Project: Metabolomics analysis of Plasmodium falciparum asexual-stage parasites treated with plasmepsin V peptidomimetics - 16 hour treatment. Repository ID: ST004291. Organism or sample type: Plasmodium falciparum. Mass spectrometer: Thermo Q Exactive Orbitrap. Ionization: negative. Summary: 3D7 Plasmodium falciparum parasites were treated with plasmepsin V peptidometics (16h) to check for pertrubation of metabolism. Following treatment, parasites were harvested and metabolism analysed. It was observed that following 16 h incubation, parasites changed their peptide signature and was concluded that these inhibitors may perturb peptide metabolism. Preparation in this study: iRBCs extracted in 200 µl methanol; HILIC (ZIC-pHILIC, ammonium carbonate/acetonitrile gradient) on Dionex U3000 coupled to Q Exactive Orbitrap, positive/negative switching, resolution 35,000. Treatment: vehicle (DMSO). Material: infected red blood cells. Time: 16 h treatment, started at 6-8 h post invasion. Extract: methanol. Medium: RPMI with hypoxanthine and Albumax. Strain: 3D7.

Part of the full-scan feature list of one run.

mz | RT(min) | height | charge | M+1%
116.935 | 10.92 | 5.7e4 | - | -
145.979 | 10.92 | 5.0e4 | - | -
568.834 | 10.94 | 7.2e4 | - | -
101.981 | 10.96 | 1.3e5 | - | -
462.869 | 10.96 | 8.3e4 | - | -
335.900 | 10.96 | 7.1e4 | - | -
1098.657 | 10.96 | 6.6e4 | - | -
207.945 | 10.96 | 5.7e4 | - | -
930.692 | 10.97 | 2.8e5 | - | -
908.710 | 10.97 | 1.2e5 | - | -
145.971 | 10.97 | 9.4e4 | - | -
685.779 | 10.97 | 8.8e4 | - | -
825.731 | 10.97 | 6.2e4 | - | -
771.746 | 10.97 | 5.0e4 | - | -
272.922 | 10.99 | 2.5e5 | - | -
1036.656 | 10.99 | 9.8e4 | - | -
348.388 | 10.99 | 8.8e4 | 2 | 58
453.850 | 10.99 | 5.9e4 | - | -
230.936 | 10.99 | 5.0e4 | - | -
356.904 | 11.00 | 1.2e5 | - | -
389.877 | 11.00 | 1.1e5 | - | -
665.779 | 11.00 | 1.1e5 | - | -
590.815 | 11.00 | 8.9e4 | - | -
431.869 | 11.00 | 5.8e4 | - | -
526.834 | 11.00 | 5.5e4 | - | -
654.790 | 11.00 | 5.0e4 | - | -
546.824 | 11.02 | 3.2e5 | - | -
718.763 | 11.02 | 2.8e5 | - | -
268.924 | 11.02 | 2.4e5 | - | -
378.886 | 11.02 | 2.2e5 | - | -
579.812 | 11.02 | 1.3e5 | - | -
1014.675 | 11.02 | 1.1e5 | - | -
559.815 | 11.02 | 1.0e5 | - | -
314.900 | 11.02 | 1.0e5 | - | -
632.795 | 11.02 | 8.3e4 | - | -
336.898 | 11.02 | 7.2e4 | - | -
696.780 | 11.02 | 5.1e4 | - | -
503.824 | 11.02 | 4.9e4 | - | -
802.746 | 11.04 | 7.2e4 | - | -
401.370 | 11.04 | 7.2e4 | - | -
738.759 | 11.04 | 6.1e4 | - | -
368.384 | 11.07 | 6.6e4 | - | -
233.021 | 11.10 | 8.5e4 | 1 | 13
233.078 | 11.10 | 5.7e4 | - | -
758.755 | 11.12 | 7.5e4 | - | -
187.098 | 11.12 | 5.9e4 | - | -
652.789 | 11.13 | 1.4e5 | - | -
248.114 | 11.13 | 8.2e4 | - | -
571.901 | 11.15 | 1.5e5 | - | -
179.056 | 11.15 | 9.4e4 | - | -
677.867 | 11.15 | 8.0e4 | - | -
611.895 | 11.15 | 7.0e4 | - | -
96.988 | 11.15 | 6.4e4 | - | -
171.066 | 11.16 | 7.2e4 | - | -
186.114 | 11.16 | 6.7e4 | - | -
359.132 | 11.16 | 5.3e4 | - | -
319.077 | 11.18 | 2.3e5 | 1 | 12
465.937 | 11.18 | 1.5e5 | - | -
505.929 | 11.18 | 1.2e5 | 1 | 16
359.972 | 11.18 | 5.8e4 | - | -
437.168 | 11.18 | 5.0e4 | - | -
400.417 | 11.18 | 4.9e4 | - | -
399.965 | 11.20 | 9.0e4 | - | -
600.381 | 11.21 | 6.6e4 | 1 | 32
124.992 | 11.23 | 1.2e5 | - | -
265.057 | 11.25 | 1.4e5 | - | -
167.035 | 11.26 | 6.8e4 | - | -
371.022 | 11.28 | 1.1e5 | 1 | 21
365.949 | 11.28 | 1.0e5 | 2 | 32
363.120 | 11.28 | 8.5e4 | - | -
385.945 | 11.29 | 1.1e5 | - | -
476.986 | 11.29 | 9.7e4 | 1 | 20
436.993 | 11.31 | 1.2e5 | - | -
331.029 | 11.33 | 1.4e5 | 1 | 16
418.931 | 11.33 | 1.4e5 | 2 | 28
542.957 | 11.33 | 1.2e5 | - | -
471.913 | 11.33 | 9.9e4 | - | -
157.026 | 11.34 | 2.1e5 | 1 | 6
232.083 | 11.34 | 1.8e5 | 1 | 6
438.927 | 11.34 | 9.4e4 | 2 | 32
311.169 | 11.34 | 8.7e4 | - | -
648.923 | 11.34 | 7.5e4 | - | -
170.997 | 11.41 | 8.6e4 | - | -
185.093 | 11.42 | 3.3e5 | - | -
116.929 | 11.46 | 2.5e5 | - | -
417.856 | 11.46 | 1.3e5 | - | -
332.147 | 11.46 | 8.7e4 | - | -
503.824 | 11.46 | 5.7e4 | - | -
450.842 | 11.47 | 1.0e5 | - | -
169.098 | 11.52 | 9.3e4 | - | -
364.874 | 11.54 | 1.6e5 | - | -
397.860 | 11.55 | 1.4e5 | - | -
606.780 | 11.55 | 5.0e4 | - | -
196.109 | 11.57 | 1.5e5 | 1 | 16
209.067 | 11.59 | 7.2e4 | - | -
302.074 | 11.59 | 5.2e4 | - | -
311.892 | 11.60 | 1.6e5 | - | -
163.061 | 11.60 | 1.0e5 | - | -
137.036 | 11.60 | 7.8e4 | - | -
344.878 | 11.65 | 2.1e5 | - | -
